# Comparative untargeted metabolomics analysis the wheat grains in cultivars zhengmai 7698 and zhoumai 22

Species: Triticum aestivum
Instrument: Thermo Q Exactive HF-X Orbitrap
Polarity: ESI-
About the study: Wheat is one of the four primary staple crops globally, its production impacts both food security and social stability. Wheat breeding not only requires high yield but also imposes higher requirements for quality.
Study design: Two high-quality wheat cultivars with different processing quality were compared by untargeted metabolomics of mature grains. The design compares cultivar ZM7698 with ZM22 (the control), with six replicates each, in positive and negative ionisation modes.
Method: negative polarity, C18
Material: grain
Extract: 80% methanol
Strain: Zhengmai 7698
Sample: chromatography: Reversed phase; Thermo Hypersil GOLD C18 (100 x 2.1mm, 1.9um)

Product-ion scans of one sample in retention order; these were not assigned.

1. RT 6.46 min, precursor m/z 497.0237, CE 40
228.992/4526
264.994/6965
285.000/4731
292.990/5260
301.004/8293
312.996/6793
333.002/8605
352.996/4333
376.990/3868
397.000/7540
416.996/4431
437.008/8097
457.004/5591
477.012/10000

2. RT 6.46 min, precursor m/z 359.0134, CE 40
202.992/1995
209.132/1449
215.152/1599
250.997/2820
252.989/2571
254.985/2667
268.983/1793
271.000/2068
278.994/2198
290.985/9037
299.000/3847
314.281/2141
318.988/8051
338.995/10000

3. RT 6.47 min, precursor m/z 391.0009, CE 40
216.989/1735
218.046/1686
262.994/1342
264.989/1555
266.986/3130
286.991/2284
302.985/3875
310.996/1196
323.081/1425
330.989/2927
345.143/1165
350.995/3845
371.002/4050
391.003/10000

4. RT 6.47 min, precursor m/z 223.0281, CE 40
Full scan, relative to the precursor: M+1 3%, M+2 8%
74.990/867
93.000/220
116.995/251
149.009/820
154.992/331
182.989/457
183.007/97
194.989/79
195.138/121
202.993/689
203.013/113
205.123/112
206.997/424
223.028/10000

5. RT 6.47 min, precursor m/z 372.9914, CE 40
174.955/1460
216.989/1231
225.008/1674
228.989/1881
264.988/3364
266.986/2548
284.996/1279
292.989/2772
312.989/3398
327.157/1380
332.997/3945
352.994/4807
357.014/3020
372.994/10000

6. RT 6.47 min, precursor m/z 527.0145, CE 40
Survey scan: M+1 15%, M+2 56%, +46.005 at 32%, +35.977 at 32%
111.963/2170
112.985/2793
213.753/1820
274.194/1941
301.007/2817
323.007/2163
364.260/2563
383.000/2062
467.017/2856
487.002/5107
507.011/4138
527.020/10000

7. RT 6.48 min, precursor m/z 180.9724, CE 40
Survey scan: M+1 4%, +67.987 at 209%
59.013/411
68.995/438
71.013/444
89.023/525
101.023/448
112.985/10000
132.990/312
160.985/307
161.002/457

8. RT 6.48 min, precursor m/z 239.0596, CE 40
74.990/614
91.021/699
102.956/862
190.992/656
195.139/6841
218.987/653
223.028/10000

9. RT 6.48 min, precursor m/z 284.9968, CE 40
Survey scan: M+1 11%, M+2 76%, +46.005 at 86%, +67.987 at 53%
148.956/1427
166.992/755
176.995/696
178.992/4180
194.987/972
197.003/825
214.993/817
216.989/6851
224.996/978
236.996/635
244.982/7578
256.984/705
264.989/10000
284.997/9673

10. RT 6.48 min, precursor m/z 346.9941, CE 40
190.994/1439
218.990/1248
228.992/1467
238.993/2293
240.989/5940
247.002/1277
258.999/1664
266.992/1495
276.995/1112
278.990/4900
286.999/2158
298.998/1419
306.987/10000
326.994/9402

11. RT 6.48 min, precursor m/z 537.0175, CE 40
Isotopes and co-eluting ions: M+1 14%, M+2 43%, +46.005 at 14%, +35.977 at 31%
112.985/5478
300.988/9329
302.990/3035
350.993/3240
352.989/10000
372.995/8078
393.000/6646
411.000/2360
413.008/5091
416.984/2989
436.993/3569
457.005/3834
477.006/3208
516.999/4029

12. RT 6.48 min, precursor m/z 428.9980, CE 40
89.024/2922
157.012/2573
252.994/3659
264.992/2766
300.998/5093
302.992/4301
305.005/2427
321.002/3410
328.991/2264
340.993/4738
349.001/4787
368.993/6923
388.997/8965
409.003/10000

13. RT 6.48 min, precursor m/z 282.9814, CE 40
92.994/1787
116.995/2093
166.994/2706
194.989/2079
202.994/1658
213.999/4230
214.992/4261
216.989/10000
223.002/2108
234.999/2660
242.991/2994
254.985/3416
262.998/5118
265.182/1524

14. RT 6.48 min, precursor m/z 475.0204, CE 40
213.970/10000
214.011/8732
288.990/2868
290.990/3415
300.991/6063
302.991/3943
326.990/4490
354.992/3754
367.002/4046
374.996/7290
395.001/8148
414.995/8403
435.004/9528
455.008/8297

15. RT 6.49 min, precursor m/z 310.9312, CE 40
118.965/812
146.960/5498
174.955/10000
202.992/531
213.186/530
214.997/582
222.999/512
240.989/491
242.944/855
243.100/627
250.993/1116
271.003/1024
290.992/2037
293.212/434

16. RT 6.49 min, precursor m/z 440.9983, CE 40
146.960/3510
174.956/5711
214.842/9057
266.991/3169
304.915/4880
314.992/2919
316.982/4155
336.996/2585
340.994/2966
352.994/2641
373.260/10000
380.987/3803
401.001/4369
421.005/5566

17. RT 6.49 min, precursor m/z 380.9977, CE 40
213.811/4045
228.989/1113
252.988/2017
264.989/1351
266.990/1231
272.996/1143
280.989/1085
290.985/1866
292.990/1117
300.994/2708
320.996/3503
340.992/7129
360.999/4897
381.003/10000

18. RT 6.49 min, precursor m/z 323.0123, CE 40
92.995/1453
116.995/1801
154.993/988
166.992/1857
214.994/2146
216.989/7225
234.999/2926
242.987/2119
252.992/1101
254.989/3548
262.993/4147
282.985/6553
283.013/2844
302.992/10000

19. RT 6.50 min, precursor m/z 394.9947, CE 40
102.948/5241
146.938/7354
190.928/8250
240.988/4396
268.988/3814
274.994/2736
288.990/2658
306.987/3833
314.992/7915
326.992/3198
327.218/4597
334.994/6665
354.993/8642
374.998/10000

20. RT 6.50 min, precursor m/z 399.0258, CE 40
214.998/2885
215.025/5471
240.992/2318
250.996/1927
252.989/3667
271.002/2116
288.994/1896
290.991/6616
298.999/2947
318.987/6594
330.990/1882
338.995/10000
359.000/9978
378.996/9434

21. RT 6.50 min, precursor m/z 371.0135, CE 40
213.909/3099
213.935/6169
214.993/2596
216.988/4085
262.993/3793
264.988/3181
266.991/4418
271.000/2758
290.993/5681
301.001/2862
302.985/6930
310.997/3117
330.989/7634
350.996/10000

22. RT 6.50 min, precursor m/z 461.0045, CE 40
112.985/1328
240.992/1437
264.991/1350
276.990/1395
300.999/4426
312.994/1521
314.990/1663
340.992/1801
360.997/1389
380.996/3269
400.998/3621
421.005/3152
441.007/3159
460.999/10000

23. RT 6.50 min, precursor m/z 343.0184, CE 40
214.991/1986
216.989/6139
228.988/1578
235.000/2752
252.994/1650
254.990/1640
256.983/1961
262.993/3973
266.985/1889
282.985/2828
283.010/3279
302.992/8707
322.999/10000
343.020/7479

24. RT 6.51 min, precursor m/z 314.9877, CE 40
83.049/1689
110.975/1884
178.950/1230
178.992/2287
214.001/3790
216.989/1870
226.991/2053
228.989/4903
244.984/1996
247.001/2251
254.992/1640
266.985/10000
274.999/3580
294.987/8088

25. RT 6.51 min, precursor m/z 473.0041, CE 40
214.231/1697
214.256/10000
288.993/1390
304.989/1481
325.000/2148
328.990/3398
348.995/3028
364.990/2100
368.999/2024
373.004/1328
392.996/2780
412.999/2376
432.992/4273
453.009/4100

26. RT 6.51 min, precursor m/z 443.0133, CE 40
102.956/6108
112.985/3398
214.107/7979
214.134/2249
238.935/2490
276.992/1471
301.003/2732
314.993/3462
342.990/3135
362.996/3049
383.002/4883
402.996/3916
423.003/4287
443.009/10000

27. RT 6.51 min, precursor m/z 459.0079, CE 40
264.993/4630
274.996/3766
300.980/5120
302.989/4831
310.999/3671
330.983/3172
338.995/7482
350.991/5303
352.989/3211
358.993/5229
379.000/8406
399.001/10000
419.001/8646
439.006/9746

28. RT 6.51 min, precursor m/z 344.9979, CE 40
190.994/1866
216.775/3979
228.988/3330
238.997/1760
256.987/3955
264.988/7432
276.994/3882
278.984/3096
284.999/6191
297.000/1794
304.995/6362
316.983/2010
325.000/8765
344.999/10000

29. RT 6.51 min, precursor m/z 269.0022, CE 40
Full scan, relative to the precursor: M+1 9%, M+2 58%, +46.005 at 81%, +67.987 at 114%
116.994/1020
132.991/776
154.992/1298
178.992/1388
182.988/1242
188.997/1112
200.996/1049
202.992/1261
209.002/1356
213.877/3472
220.987/1246
228.989/10000
240.989/2969
248.997/8301

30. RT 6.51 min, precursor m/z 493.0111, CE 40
112.986/3293
214.765/5093
288.992/1371
301.008/1520
326.991/2002
329.005/1499
364.992/1732
392.991/1554
413.000/3140
425.258/2146
433.002/3032
453.011/3291
473.003/5693
493.008/10000

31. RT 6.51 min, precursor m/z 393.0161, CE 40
68.995/2010
112.985/1894
216.989/2515
240.988/2267
264.988/3789
266.985/2684
292.989/3747
302.991/2010
304.991/1868
306.979/2264
312.988/5146
332.996/6030
352.993/10000
372.998/9078

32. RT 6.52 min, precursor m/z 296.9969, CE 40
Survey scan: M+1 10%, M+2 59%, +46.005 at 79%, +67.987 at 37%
140.995/512
149.009/1186
178.992/443
180.989/659
190.992/823
209.004/383
226.993/421
228.989/4106
230.989/382
248.996/2443
256.988/4248
264.984/594
276.989/4272
297.001/10000

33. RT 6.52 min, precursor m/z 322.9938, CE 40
92.995/1782
116.994/1856
166.992/1988
214.904/3424
214.993/3103
216.989/7726
234.999/3476
242.986/2187
252.988/1474
254.990/3389
262.993/4258
282.986/8840
283.015/3101
302.992/10000

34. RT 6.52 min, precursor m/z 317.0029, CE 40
112.984/10000
180.972/995
213.910/472
228.989/402
256.982/487
266.985/309
276.988/469
296.990/609

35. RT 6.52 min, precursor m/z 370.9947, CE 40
214.995/2216
216.989/2630
235.001/1984
242.990/1776
244.987/1849
262.998/2498
264.989/3234
266.990/3321
283.004/2018
290.993/3930
302.991/6334
310.997/3375
330.990/6580
350.996/10000

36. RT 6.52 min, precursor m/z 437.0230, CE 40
164.927/5544
216.013/7728
240.993/4211
252.990/5411
266.991/3747
272.995/4729
288.994/5743
290.992/4786
328.991/3655
336.990/5498
356.989/5926
376.995/9193
396.991/10000
417.001/9107

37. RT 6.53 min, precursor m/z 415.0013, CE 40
214.176/5708
240.988/2004
268.983/1821
278.990/1960
290.991/1606
301.001/1586
314.994/2151
326.985/2544
328.989/1483
334.989/1893
354.996/4194
374.998/4292
395.002/4275
415.003/10000

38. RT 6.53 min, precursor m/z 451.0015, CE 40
110.976/2173
215.168/10000
228.992/1977
240.992/2112
314.992/2805
326.993/1991
330.987/1985
342.987/2077
346.999/2016
350.995/4122
370.990/4627
390.995/5800
410.997/4806
431.007/7664

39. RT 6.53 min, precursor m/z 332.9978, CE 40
178.992/874
215.074/1516
216.989/1776
244.988/1085
247.170/2976
252.993/1097
264.989/2412
266.986/2271
272.999/1318
289.179/1484
292.991/2246
312.997/2830
315.158/10000
332.997/5254

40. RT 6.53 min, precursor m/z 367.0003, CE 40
215.200/3306
223.002/898
238.996/1364
240.989/3184
259.003/1102
278.992/2654
286.999/1536
290.991/905
298.997/846
299.031/1082
306.988/4712
326.994/5898
347.001/5562
366.996/10000

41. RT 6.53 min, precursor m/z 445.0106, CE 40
110.975/1154
112.986/1494
215.918/5815
252.991/1143
280.987/1140
290.991/1589
300.994/2487
324.996/1685
336.996/1427
364.994/4536
384.997/3291
404.995/3438
424.995/5059
445.012/10000

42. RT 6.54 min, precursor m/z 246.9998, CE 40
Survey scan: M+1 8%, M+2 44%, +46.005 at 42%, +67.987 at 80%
108.991/200
110.975/400
130.992/418
140.995/939
150.955/308
156.991/199
178.949/409
178.992/3518
180.991/265
198.998/2300
206.987/1946
207.006/286
226.993/3564
247.000/10000

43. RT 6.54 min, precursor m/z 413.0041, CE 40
240.994/1328
256.989/1030
264.995/1399
276.994/1166
292.991/1268
304.991/977
306.989/1300
312.997/1627
324.997/1356
332.994/1957
352.994/4431
372.999/3875
393.000/3337
413.006/10000

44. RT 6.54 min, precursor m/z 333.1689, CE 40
214.164/2021
216.989/1426
244.987/632
247.170/3083
252.993/994
264.989/1782
266.986/1981
273.000/950
284.996/807
289.179/1564
292.990/1776
312.997/2356
315.158/10000
333.168/6807

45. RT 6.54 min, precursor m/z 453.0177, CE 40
112.985/10000
180.973/2150
214.796/1094
248.961/3691
316.948/397
392.996/497
412.995/491
432.998/570
453.012/1027

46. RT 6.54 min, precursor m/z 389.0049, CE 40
92.995/1104
214.880/2556
214.907/1281
252.988/2455
280.989/1731
288.994/2106
300.992/943
308.998/2644
321.000/1062
328.993/4341
340.992/1175
348.999/4456
369.000/3518
389.003/10000

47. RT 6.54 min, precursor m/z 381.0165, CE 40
214.204/3007
214.230/2394
228.989/1794
252.993/2823
264.994/1930
266.986/1645
272.996/1846
280.989/1970
290.992/2362
300.994/5087
312.227/2148
320.996/5063
340.992/10000
361.000/7106

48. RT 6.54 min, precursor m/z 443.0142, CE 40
102.956/10000
112.985/4214
170.944/1822
238.934/3793
274.996/1600
290.989/1530
300.998/3608
314.992/4875
326.989/1355
342.989/4450
362.996/4781
382.992/5786
402.997/6151
422.999/7874

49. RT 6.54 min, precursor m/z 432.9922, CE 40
217.861/6993
240.992/2922
264.993/3143
276.990/4414
284.980/3600
288.996/2807
306.986/3410
312.997/3846
324.996/2929
333.001/3452
352.994/9526
372.999/9156
392.997/8443
413.004/10000

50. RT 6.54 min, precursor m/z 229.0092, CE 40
92.995/1431
140.995/950
142.992/948
160.976/552
161.001/2429
167.144/550
178.992/880
180.990/665
181.009/1641
188.996/3259
208.984/642
209.003/3755
211.134/687
229.011/10000

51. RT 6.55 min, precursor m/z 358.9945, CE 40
59.013/1949
95.049/4101
202.992/1446
209.129/10000
221.129/3546
240.989/1415
245.191/2954
250.993/1744
252.989/1862
268.983/1617
290.985/5810
299.000/1827
318.988/6491
338.995/6743

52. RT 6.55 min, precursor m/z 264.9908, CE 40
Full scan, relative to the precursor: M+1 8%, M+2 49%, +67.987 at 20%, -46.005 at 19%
96.959/2437
128.996/349
176.995/457
178.992/2573
194.987/409
197.002/541
204.993/339
214.996/400
215.185/517
215.211/502
216.989/4324
224.996/619
244.988/4553
264.995/10000

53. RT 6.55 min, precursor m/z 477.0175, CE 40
213.951/10000
264.992/1123
301.008/1801
326.991/1088
330.982/1158
333.002/1609
336.995/1141
356.999/1218
376.994/2483
397.000/2524
416.992/2930
437.006/2605
456.998/3352
477.014/6787

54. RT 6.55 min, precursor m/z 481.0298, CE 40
92.995/1433
214.940/10000
276.991/1247
297.001/2223
300.981/2462
312.992/1100
352.990/1202
360.993/1815
364.989/1356
380.993/1628
400.997/3408
421.006/2913
441.008/3125
461.006/3911

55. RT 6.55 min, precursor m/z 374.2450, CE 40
102.957/363
215.877/955
215.903/222
225.010/214
226.011/269
232.112/443
290.192/212
293.990/246
300.985/327
334.005/320
353.997/341
354.993/319
358.014/915
374.245/10000

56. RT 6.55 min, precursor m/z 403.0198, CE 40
92.996/2524
228.992/3225
256.988/2447
266.990/3333
275.000/2871
278.991/3930
298.996/2209
302.994/3478
314.993/6610
316.989/3873
323.001/3578
342.991/9892
362.997/10000
382.999/8887

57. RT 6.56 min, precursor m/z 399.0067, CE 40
178.994/697
250.996/1011
252.989/1619
271.003/1087
288.994/876
290.984/3538
298.993/1339
302.989/751
318.988/3083
330.988/1043
338.995/4861
358.991/4861
378.999/4844
399.004/10000

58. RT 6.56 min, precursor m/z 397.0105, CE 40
79.956/3439
214.833/5451
240.988/5508
288.995/5451
290.986/8238
300.991/2798
308.998/2980
316.993/4464
328.990/4057
329.233/6079
336.999/6444
351.216/6052
356.989/10000
376.996/9549

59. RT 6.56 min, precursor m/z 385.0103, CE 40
112.985/10000
180.972/1613
248.960/1482
278.991/380
324.997/482
344.992/477
364.995/760

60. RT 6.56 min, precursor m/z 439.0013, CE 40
252.992/2358
264.992/2530
290.991/2849
298.998/2281
301.000/6263
302.992/4322
330.990/3097
338.995/5337
350.992/2454
358.996/6235
371.251/2558
378.997/8557
399.005/10000
419.001/8781

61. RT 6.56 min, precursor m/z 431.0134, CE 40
158.977/4273
214.822/10000
226.968/2776
264.993/2863
283.001/2654
300.999/3450
302.992/4067
314.994/2036
330.989/3163
340.991/2113
350.995/5643
370.999/6142
390.997/8482
411.004/6849

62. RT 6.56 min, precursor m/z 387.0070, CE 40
112.985/3218
214.806/3309
238.995/1682
240.989/3582
252.993/2003
266.991/1934
278.991/2412
286.999/1992
290.987/2889
306.989/3717
318.989/2063
326.994/8635
346.991/8561
366.994/10000

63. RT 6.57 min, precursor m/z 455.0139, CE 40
112.985/4167
215.954/10000
240.992/1893
250.967/1842
266.989/1727
290.986/6433
310.998/4270
326.992/4042
331.004/3188
354.991/3119
374.998/4907
394.991/6256
415.003/7530
435.008/5967

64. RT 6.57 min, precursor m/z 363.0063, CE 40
130.983/2878
158.978/5713
170.987/1495
226.969/2017
228.989/1888
256.984/2227
262.997/1614
266.991/1456
283.002/2258
302.992/6631
314.993/1636
322.991/6113
342.994/5698
363.001/10000

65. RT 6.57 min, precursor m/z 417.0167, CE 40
240.990/3890
252.988/3252
273.000/2560
288.994/3527
290.986/6833
300.992/3217
308.999/2712
316.991/2788
328.990/3519
336.998/5279
356.994/6946
373.267/2016
376.997/8254
397.001/10000

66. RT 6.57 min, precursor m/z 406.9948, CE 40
240.989/3257
252.990/3262
276.993/1888
290.985/4157
302.991/2022
307.003/2077
316.987/1852
318.987/3539
326.993/7533
338.991/3007
340.992/2216
346.991/8870
366.993/10000
387.000/9470

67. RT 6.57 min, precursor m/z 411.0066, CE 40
226.995/1543
252.992/1273
264.993/2289
290.993/1960
300.986/1809
302.992/6101
310.999/2685
314.989/1474
322.999/2570
330.988/7479
342.988/1304
350.995/8679
370.999/6992
391.000/10000

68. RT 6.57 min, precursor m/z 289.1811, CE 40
109.066/545
174.956/958
202.991/569
204.992/452
215.781/1204
221.006/464
221.121/465
228.992/1116
238.996/450
240.989/2551
245.194/483
248.996/1167
268.989/2347
289.181/10000

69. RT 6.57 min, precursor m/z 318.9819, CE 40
92.995/1907
112.985/3224
116.995/3369
154.992/2497
182.988/2453
202.992/2523
204.989/3458
232.983/3542
238.992/2943
250.993/3105
259.000/3964
278.991/10000
290.985/3967
298.992/8123

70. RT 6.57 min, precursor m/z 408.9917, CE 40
216.992/2950
252.994/5064
264.994/3245
280.989/3892
290.991/3057
300.993/7267
302.986/6444
304.990/5554
321.001/3815
328.994/5319
340.992/5463
349.003/6847
368.992/10000
389.000/8993

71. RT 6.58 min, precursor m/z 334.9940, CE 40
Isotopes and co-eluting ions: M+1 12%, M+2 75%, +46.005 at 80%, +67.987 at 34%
178.992/1749
215.135/2110
215.162/1235
216.989/1839
226.992/1362
228.989/5014
244.984/1538
246.999/1929
248.997/1276
264.990/1535
266.986/7156
274.993/3020
294.986/7212
314.993/10000

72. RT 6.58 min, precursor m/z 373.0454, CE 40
174.955/1400
208.976/3433
216.989/1677
225.008/4834
264.988/2313
266.987/2671
292.990/1714
302.986/966
304.913/989
312.996/2659
332.996/2317
352.994/3506
357.014/10000
358.995/1021

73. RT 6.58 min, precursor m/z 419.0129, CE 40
235.003/2076
252.994/1790
266.990/2435
290.992/4236
299.000/2428
300.993/2838
302.992/2175
310.999/1947
318.991/3606
338.996/6524
351.218/1624
358.999/6508
378.995/8777
399.004/10000

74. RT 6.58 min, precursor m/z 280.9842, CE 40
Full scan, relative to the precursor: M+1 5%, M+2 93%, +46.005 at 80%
116.995/1984
130.993/829
164.998/1074
166.992/1965
194.987/1534
204.989/2291
212.999/939
216.990/1329
221.003/1504
232.987/2963
233.008/968
240.989/10000
252.993/1305
261.000/6678

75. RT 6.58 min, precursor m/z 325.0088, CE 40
68.995/1104
178.994/1263
214.995/1420
215.094/4489
216.992/2276
228.989/2502
244.986/1430
245.007/1336
256.988/2999
264.988/8353
276.989/2492
284.999/6265
304.990/10000
307.195/1272

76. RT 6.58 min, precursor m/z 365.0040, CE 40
214.956/7087
228.992/3837
240.993/2774
264.994/2836
266.991/2438
276.995/5790
278.986/8870
285.000/4180
296.995/4099
300.994/2399
304.994/4262
316.991/3277
324.999/10000
344.992/9922

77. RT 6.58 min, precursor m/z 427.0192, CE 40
112.984/5459
222.963/3139
252.993/4154
271.002/2580
290.991/5823
301.000/7375
318.988/3970
326.994/7685
338.994/6312
346.990/7445
359.000/4017
366.995/6896
387.000/10000
407.003/8967

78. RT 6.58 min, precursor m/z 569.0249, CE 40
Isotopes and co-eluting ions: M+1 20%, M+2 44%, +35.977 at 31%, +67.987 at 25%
197.071/2839
300.983/6006
342.991/3411
364.988/7690
372.997/3057
384.996/6509
405.002/4702
417.055/3235
425.009/3811
487.333/3872
501.313/4075
509.013/4058
549.004/3027
569.032/10000

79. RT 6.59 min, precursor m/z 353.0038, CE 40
83.049/2615
116.996/1802
148.956/3184
197.154/3352
213.185/3686
216.989/4997
264.988/7662
266.986/10000
284.999/3058
292.990/5340
302.991/1831
304.989/2994
312.997/7084
332.993/7967

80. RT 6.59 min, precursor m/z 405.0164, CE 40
214.890/8939
240.990/4445
261.000/2294
276.987/4640
278.985/4009
288.993/1950
296.996/3283
300.998/3070
304.990/2989
316.987/2071
324.989/5763
344.999/5982
364.994/10000
384.996/8978

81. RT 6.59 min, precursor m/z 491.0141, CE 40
112.985/3516
300.976/9579
301.017/3751
314.990/4912
342.985/3759
362.992/2443
364.989/4036
366.983/3966
386.988/2973
390.995/6532
410.997/3210
430.998/7118
451.006/6478
471.001/10000

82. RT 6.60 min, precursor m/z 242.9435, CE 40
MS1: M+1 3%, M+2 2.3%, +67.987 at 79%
118.965/1407
146.960/7329
174.955/10000
202.991/458
215.877/395
223.001/450

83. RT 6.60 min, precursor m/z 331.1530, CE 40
151.076/2000
184.073/622
205.086/723
207.101/707
244.984/573
250.992/575
263.165/1250
271.002/779
285.148/1154
287.163/2083
290.991/2881
310.992/1567
313.143/3560
331.157/10000

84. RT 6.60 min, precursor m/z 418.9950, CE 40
216.991/2182
266.990/2186
290.992/3084
299.000/2257
300.999/3885
302.992/2775
314.993/2180
318.988/3896
330.988/2571
338.995/7533
350.997/2404
358.991/8569
378.994/10000
399.002/8752

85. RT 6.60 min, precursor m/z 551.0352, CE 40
216.991/4014
264.993/3686
301.000/9640
326.991/9112
346.997/9024
367.004/10000
387.006/5792
407.016/4276
450.999/5668
471.010/5088
491.017/6780
505.344/4608
511.006/4132
531.017/7368

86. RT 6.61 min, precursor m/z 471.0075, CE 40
92.995/1440
112.985/1113
217.121/5610
278.988/1266
314.990/1223
326.989/1425
342.984/1238
350.992/1521
370.996/2202
390.993/2683
410.995/3374
431.000/3179
451.008/3657
471.011/10000

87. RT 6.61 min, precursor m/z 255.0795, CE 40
59.013/1891
92.994/1764
140.997/574
166.994/881
175.112/1405
178.994/660
183.057/1340
194.987/1072
206.987/703
214.996/3328
215.026/1094
223.029/731
235.000/2341
255.079/10000

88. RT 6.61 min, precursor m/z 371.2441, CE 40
59.013/1998
214.789/2015
214.995/929
216.989/955
262.997/885
264.989/1038
266.990/1227
290.993/1512
302.991/2671
304.982/969
310.997/1488
330.989/2664
350.995/4460
371.244/10000

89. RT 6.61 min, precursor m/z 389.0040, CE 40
92.995/2785
204.992/2831
252.988/5605
280.983/4191
288.995/5986
300.994/7436
302.991/3304
304.989/3005
308.996/5974
321.000/2833
328.993/9778
340.990/3966
349.001/10000
368.995/9581

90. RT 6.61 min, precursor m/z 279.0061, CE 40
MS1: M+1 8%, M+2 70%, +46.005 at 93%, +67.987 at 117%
92.996/1426
116.996/1452
140.996/777
147.119/1166
190.992/5233
192.991/1296
202.994/765
210.999/3555
214.233/6009
218.987/5323
228.990/807
231.007/2704
238.993/10000
259.000/9067

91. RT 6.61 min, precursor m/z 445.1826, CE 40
104.954/2278
112.985/10000
185.120/2626
209.117/3795
214.221/3789
300.999/2381
309.212/2539
331.156/3453
331.192/4840
364.993/5314
377.197/6981
384.997/4076
404.998/3977
425.007/6134
